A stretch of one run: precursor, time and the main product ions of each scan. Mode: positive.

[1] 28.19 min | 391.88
112.56; I=6,
148.85; I=72,
166.68; I=29,
258.82; I=4,
259.81; I=14,
260.46; I=44,
278.66; I=100

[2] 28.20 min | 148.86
54.75; I=2,
85.68; I=1,
92.84; I=2,
104.77; I=21,
116.67; I=13,
119.54; I=1,
130.62; I=5,
134.24; I=5,
148.83; I=100

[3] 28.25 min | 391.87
112.64; I=4,
148.83; I=64,
166.64; I=27,
259.54; I=9,
260.38; I=45,
278.66; I=100

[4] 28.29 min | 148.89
87.14; I=1,
104.82; I=5,
116.46; I=2,
120.86; I=1,
148.82; I=100

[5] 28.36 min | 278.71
148.83; I=37,
152.84; I=7,
166.67; I=24,
204.44; I=100,
220.81; I=6,
242.70; I=5,
260.54; I=8,
278.85; I=14

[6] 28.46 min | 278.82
148.82; I=35,
166.59; I=47,
203.27; I=5,
204.46; I=100,
251.07; I=4,
260.22; I=10,
260.96; I=11,
278.91; I=12

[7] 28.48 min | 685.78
354.85; I=8,
355.67; I=12,
356.84; I=9,
358.39; I=27,
359.50; I=14,
360.48; I=11,
372.31; I=8,
428.72; I=83,
429.76; I=100,
430.75; I=45,
444.52; I=7,
460.44; I=10,
652.71; I=8,
667.64; I=7

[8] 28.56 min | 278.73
124.57; I=4,
146.65; I=5,
148.79; I=10,
166.62; I=41,
203.58; I=12,
204.56; I=100,
217.43; I=5,
259.22; I=5,
260.80; I=8,
278.82; I=7

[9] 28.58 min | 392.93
113.23; I=7,
148.90; I=80,
149.83; I=47,
166.62; I=28,
167.58; I=23,
168.72; I=4,
251.13; I=5,
259.76; I=11,
260.58; I=40,
261.47; I=35,
262.30; I=6,
278.68; I=59,
279.68; I=100,
280.61; I=17

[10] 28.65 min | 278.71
128.74; I=14,
137.72; I=34,
148.81; I=41,
162.71; I=14,
166.70; I=76,
202.98; I=14,
204.09; I=100,
204.70; I=93,
222.69; I=18,
249.38; I=15,
250.93; I=16,
259.86; I=14,
260.75; I=29,
278.95; I=82

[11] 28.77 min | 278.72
148.91; I=21,
166.55; I=67,
201.63; I=8,
202.99; I=10,
204.44; I=100,
259.88; I=16,
260.71; I=9,
279.00; I=7

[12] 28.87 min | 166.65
82.63; I=2,
94.56; I=2,
96.76; I=4,
104.56; I=2,
110.32; I=2,
122.85; I=2,
138.76; I=13,
148.73; I=39,
149.69; I=2,
166.83; I=100

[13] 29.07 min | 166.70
83.43; I=3,
121.03; I=2,
138.89; I=15,
148.14; I=3,
148.82; I=52,
149.88; I=5,
150.86; I=3,
162.57; I=9,
166.80; I=100

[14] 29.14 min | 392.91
148.86; I=69,
149.89; I=27,
150.71; I=6,
166.65; I=30,
167.61; I=7,
259.65; I=5,
260.46; I=26,
261.39; I=41,
262.41; I=5,
278.68; I=30,
279.65; I=100,
280.61; I=6

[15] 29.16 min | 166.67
96.63; I=4,
104.71; I=5,
106.68; I=4,
117.90; I=3,
121.23; I=5,
124.55; I=4,
138.75; I=10,
147.90; I=3,
148.77; I=68,
149.88; I=3,
166.83; I=100

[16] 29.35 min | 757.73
268.89; I=7,
280.76; I=14,
282.51; I=7,
298.48; I=100,
312.40; I=9,
344.43; I=5,
354.72; I=7,
358.20; I=44,
414.74; I=5,
428.65; I=33,
502.65; I=63,
757.46; I=5

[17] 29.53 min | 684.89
354.79; I=9,
355.71; I=5,
358.46; I=13,
359.53; I=17,
428.74; I=100,
429.71; I=56,
684.93; I=12

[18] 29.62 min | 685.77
354.76; I=15,
355.82; I=12,
356.77; I=7,
358.60; I=17,
359.56; I=19,
360.50; I=21,
428.73; I=97,
429.79; I=100,
430.81; I=46,
445.37; I=8,
685.61; I=6

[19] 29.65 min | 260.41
87.24; I=10,
110.80; I=11,
124.07; I=16,
135.97; I=29,
154.99; I=12,
164.86; I=11,
170.03; I=10,
182.63; I=17,
185.82; I=12,
206.89; I=10,
214.87; I=10,
224.67; I=15,
232.73; I=32,
242.68; I=100

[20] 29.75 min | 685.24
354.83; I=14,
355.81; I=7,
357.55; I=5,
358.52; I=20,
359.35; I=12,
428.76; I=48,
429.75; I=100,
444.69; I=4

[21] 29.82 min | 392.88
112.48; I=5,
113.23; I=6,
148.87; I=78,
149.88; I=41,
150.76; I=9,
166.60; I=26,
167.74; I=14,
259.10; I=6,
260.36; I=39,
261.42; I=63,
278.73; I=69,
279.76; I=100,
280.72; I=8

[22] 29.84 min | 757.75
264.90; I=6,
266.76; I=9,
280.83; I=19,
282.56; I=15,
298.39; I=100,
312.58; I=7,
354.41; I=4,
356.87; I=4,
358.46; I=21,
414.69; I=9,
428.69; I=28,
502.67; I=83

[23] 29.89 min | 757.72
266.71; I=6,
280.85; I=11,
282.37; I=5,
297.70; I=8,
298.49; I=100,
342.22; I=5,
358.49; I=33,
428.72; I=43,
502.70; I=60

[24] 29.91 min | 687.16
354.64; I=12,
355.73; I=8,
356.91; I=13,
357.77; I=16,
358.44; I=26,
359.90; I=15,
361.63; I=14,
428.95; I=11,
429.78; I=42,
430.73; I=65,
431.78; I=100,
460.10; I=5,
669.45; I=11,
686.83; I=83

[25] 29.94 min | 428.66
225.07; I=7,
340.64; I=9,
355.45; I=7,
357.61; I=10,
358.48; I=100,
428.74; I=16

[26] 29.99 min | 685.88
354.50; I=9,
355.70; I=11,
356.67; I=16,
358.28; I=17,
359.46; I=19,
360.45; I=17,
428.71; I=73,
429.78; I=100,
430.74; I=88,
445.97; I=5,
685.86; I=6

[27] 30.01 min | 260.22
135.83; I=15,
147.09; I=9,
154.34; I=9,
182.63; I=9,
183.77; I=8,
187.77; I=9,
206.69; I=12,
210.42; I=9,
232.72; I=16,
241.74; I=35,
242.61; I=100,
243.54; I=14,
258.58; I=26,
259.99; I=77

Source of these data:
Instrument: LCQ Advantage
Treatment: untreated
Run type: medium control
Study: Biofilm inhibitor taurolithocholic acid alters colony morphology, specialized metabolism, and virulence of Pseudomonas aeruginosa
